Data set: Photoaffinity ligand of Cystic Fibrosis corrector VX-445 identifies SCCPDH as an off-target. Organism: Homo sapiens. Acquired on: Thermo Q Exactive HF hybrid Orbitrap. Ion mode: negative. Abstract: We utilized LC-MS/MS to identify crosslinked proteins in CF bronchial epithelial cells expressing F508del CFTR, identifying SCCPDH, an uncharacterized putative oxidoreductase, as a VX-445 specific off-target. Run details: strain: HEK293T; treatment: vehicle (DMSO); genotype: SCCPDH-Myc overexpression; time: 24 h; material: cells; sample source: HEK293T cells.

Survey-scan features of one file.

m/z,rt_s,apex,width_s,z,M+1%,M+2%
132.867,989,1.4e5,1,-,-,-
174.956,989,2.1e5,2,-,-,-
190.928,989,7.1e4,7,-,-,-
132.867,989,1.4e5,2,-,-,-
90.010,989,5.5e4,3,-,-,-
146.965,992,6.4e4,5,-,-,-
90.010,992,5.6e4,2,-,-,-
191.019,992,1.1e5,3,-,-,-
146.938,992,4.7e4,11,-,-,-
132.867,992,1.4e5,3,-,-,-
106.041,992,7.9e4,6,-,-,-
134.047,992,6.8e4,9,-,-,-
190.928,994,7.1e4,3,-,-,-
146.965,994,6.5e4,2,-,-,-
180.973,995,4.8e4,29,-,-,-
109.040,995,4.6e4,13,-,-,-
162.838,996,2.9e4,102,-,-,-
174.955,996,2.2e5,6,-,-,-
190.928,997,6.4e4,1,-,-,-
107.024,997,5.5e4,2,-,-,-
89.024,997,1.6e5,7,-,-,-
191.019,997,1.1e5,4,-,-,-
112.985,998,2.2e5,4,-,-,-
146.965,998,6.5e4,4,-,-,-
89.024,998,1.6e5,2,-,-,-
95.025,998,3.7e4,13,-,-,-
191.019,999,1.1e5,11,-,-,-
174.956,1000,2.1e5,2,-,-,-
78.959,1000,9.9e4,7,-,-,-
190.928,1000,7.0e4,8,-,-,-
146.965,1000,6.3e4,1,-,-,-
174.955,1001,2.2e5,2,-,-,-
134.046,1001,6.8e4,7,-,-,-
109.040,1001,4.3e4,14,-,-,-
112.985,1001,2.2e5,1,-,-,-
132.867,1001,1.5e5,5,-,-,-
107.025,1001,5.5e4,9,-,-,-
146.965,1002,6.3e4,4,-,-,-
90.010,1002,6.0e4,8,-,-,-
146.938,1002,5.0e4,8,-,-,-
121.040,1003,3.5e4,15,-,-,-
78.959,1003,9.9e4,10,-,-,-
106.041,1005,7.3e4,10,-,-,-
190.928,1005,6.6e4,1,-,-,-
95.025,1006,3.8e4,21,-,-,-
112.985,1007,2.3e5,9,-,-,-
190.928,1007,7.3e4,3,-,-,-
78.959,1007,9.5e4,3,-,-,-
89.024,1008,1.6e5,19,-,-,-
132.867,1008,1.5e5,3,-,-,-
104.025,1008,5.1e4,41,-,-,-
106.041,1008,8.6e4,6,-,-,-
174.956,1009,2.2e5,5,-,-,-
107.025,1009,5.7e4,6,-,-,-
132.867,1009,1.5e5,2,-,-,-
90.010,1009,5.8e4,3,-,-,-
146.938,1009,5.0e4,19,-,-,-
190.928,1011,6.8e4,3,1,5,-
134.046,1011,6.7e4,5,-,-,-
146.965,1012,6.7e4,2,-,-,-
191.019,1012,1.0e5,7,-,-,-
112.985,1012,2.3e5,3,-,-,-
78.959,1013,9.6e4,10,-,-,-
146.965,1013,6.4e4,4,-,-,-
174.955,1013,2.2e5,4,-,-,-
134.046,1013,6.6e4,2,-,-,-
90.010,1014,5.5e4,3,-,-,-
174.955,1015,2.2e5,2,-,-,-
190.928,1015,6.9e4,6,-,-,-
134.864,1015,8.5e4,913,-,-,-
116.928,1016,2.8e4,5,-,-,-
109.040,1016,4.2e4,6,-,-,-
160.841,1016,3.3e4,42,-,-,-
112.985,1016,2.3e5,4,-,-,-
106.041,1017,7.6e4,4,1,7,-
174.955,1017,2.2e5,2,-,-,-
132.867,1018,1.5e5,9,-,-,-
107.025,1018,5.9e4,11,-,-,-
90.010,1018,5.7e4,3,-,-,-
134.046,1018,7.1e4,8,-,-,-
132.867,1020,1.6e5,1,-,-,-
109.040,1020,4.4e4,7,-,-,-
106.040,1020,7.2e4,4,-,-,-
174.956,1020,2.1e5,3,-,-,-
112.985,1021,2.3e5,8,-,-,-
180.973,1021,4.9e4,51,-,-,-
190.928,1021,7.1e4,7,-,-,-
132.867,1022,1.5e5,2,-,-,-
191.019,1022,9.7e4,12,-,-,-
107.024,1022,5.3e4,1,-,-,-
89.024,1023,1.5e5,2,-,-,-
90.010,1023,5.9e4,8,-,-,-
78.959,1024,9.4e4,4,-,-,-
146.965,1024,6.6e4,10,-,-,-
174.955,1025,2.2e5,4,-,-,-
190.928,1025,6.5e4,2,-,-,-
134.046,1025,6.4e4,3,-,-,-
89.024,1025,1.5e5,5,-,-,-
89.024,1026,1.5e5,1,-,-,-
106.041,1026,7.8e4,6,-,-,-
174.956,1027,2.1e5,2,-,-,-
158.978,1027,2.9e4,349,-,-,-
90.010,1028,5.4e4,2,-,-,-
112.985,1028,2.3e5,6,-,-,-
174.955,1028,2.2e5,2,-,-,-
78.959,1028,9.7e4,4,-,-,-
107.025,1028,5.8e4,10,-,-,-
146.965,1029,7.0e4,5,-,-,-
190.928,1029,6.7e4,3,-,-,-
134.046,1029,7.2e4,2,-,-,-
132.867,1030,1.5e5,10,-,-,-
190.928,1030,6.8e4,5,-,-,-
89.024,1030,1.6e5,5,-,-,-
134.046,1031,6.3e4,3,-,-,-
106.041,1031,9.0e4,2,1,6,-
146.938,1031,4.7e4,16,-,-,-
109.040,1031,4.5e4,22,-,-,-
160.842,1031,3.0e4,3,-,-,-
78.959,1031,9.3e4,1,-,-,-
174.955,1032,2.1e5,4,-,-,-
90.010,1032,5.7e4,7,-,-,-
132.867,1034,1.6e5,8,-,-,-
136.862,1034,4.7e4,851,-,-,-
174.956,1035,2.1e5,4,-,-,-
89.024,1035,1.7e5,10,-,-,-
134.046,1035,8.4e4,1,-,-,-
106.041,1035,8.2e4,4,-,-,-
146.965,1035,6.8e4,1,-,-,-
95.025,1035,4.1e4,19,-,-,-
122.035,1035,2.2e4,429,-,-,-
92.996,1036,2.2e4,59,-,-,-
78.959,1037,9.6e4,8,-,-,-
106.041,1037,6.8e4,2,-,-,-
134.047,1037,6.6e4,7,-,-,-
146.965,1037,7.0e4,5,-,-,-
84.009,1038,2.7e4,58,-,-,-
107.025,1038,5.9e4,7,-,-,-
94.005,1038,3.0e4,438,-,-,-
90.010,1038,5.6e4,3,-,-,-
121.040,1038,3.8e4,37,-,-,-
106.041,1039,6.0e4,2,-,-,-
90.010,1040,5.5e4,3,-,-,-
191.019,1041,8.7e4,1,-,-,-
106.040,1041,7.6e4,4,-,-,-
132.867,1042,1.5e5,4,-,-,-
134.046,1042,6.3e4,2,-,-,-
107.024,1042,5.8e4,3,-,-,-
191.019,1042,9.4e4,5,-,-,-
134.046,1043,6.1e4,3,-,-,-
90.010,1044,6.0e4,4,-,-,-
106.041,1044,6.9e4,1,-,-,-
190.928,1046,6.9e4,3,-,-,-
174.956,1046,2.1e5,3,-,-,-
174.956,1047,2.0e5,2,-,-,-
134.046,1047,6.4e4,3,-,-,-
90.010,1047,5.7e4,2,-,-,-
132.867,1047,1.5e5,4,-,-,-
109.040,1048,4.3e4,4,-,-,-
146.938,1049,4.6e4,21,-,-,-
90.010,1049,5.5e4,6,-,-,-
174.956,1050,2.0e5,3,-,-,-
191.019,1050,8.5e4,4,-,-,-
89.024,1050,1.5e5,7,-,-,-
146.965,1050,7.8e4,11,-,-,-
116.025,1050,2.9e4,430,-,-,-
160.841,1051,3.5e4,31,-,-,-
107.025,1052,5.6e4,3,-,-,-
106.041,1052,8.0e4,4,-,-,-
191.019,1052,8.3e4,13,-,-,-
132.867,1052,1.5e5,5,-,-,-
190.928,1053,6.9e4,6,-,-,-
134.046,1053,6.3e4,1,-,-,-
180.973,1053,4.4e4,99,-,-,-
174.956,1054,2.0e5,2,-,-,-
89.024,1054,1.5e5,3,-,-,-
146.965,1054,7.4e4,4,-,-,-
134.047,1055,6.2e4,2,-,-,-
190.928,1055,6.4e4,2,-,-,-
132.867,1056,1.4e5,2,-,-,-
89.024,1057,1.5e5,12,-,-,-
146.965,1057,7.5e4,4,-,-,-
132.867,1058,1.5e5,7,-,-,-
190.928,1059,6.9e4,7,-,-,-
134.046,1059,6.8e4,4,-,-,-
174.955,1059,2.0e5,2,-,-,-
106.040,1060,1.2e5,3,-,-,-
91.030,1060,3.6e4,78,-,-,-
134.046,1060,7.2e4,2,-,-,-
90.010,1060,6.5e4,4,-,-,-
162.838,1060,3.5e4,65,-,-,-
174.956,1063,1.9e5,2,-,-,-
146.965,1063,7.5e4,3,-,-,-
90.010,1063,6.1e4,4,-,-,-
191.019,1065,7.4e4,1,-,-,-
106.041,1065,9.2e4,7,-,-,-
109.040,1065,5.1e4,19,-,-,-
146.965,1065,7.1e4,1,-,-,-
132.867,1066,1.5e5,3,-,-,-
132.867,1067,1.6e5,2,-,-,-
107.025,1067,5.8e4,14,-,-,-
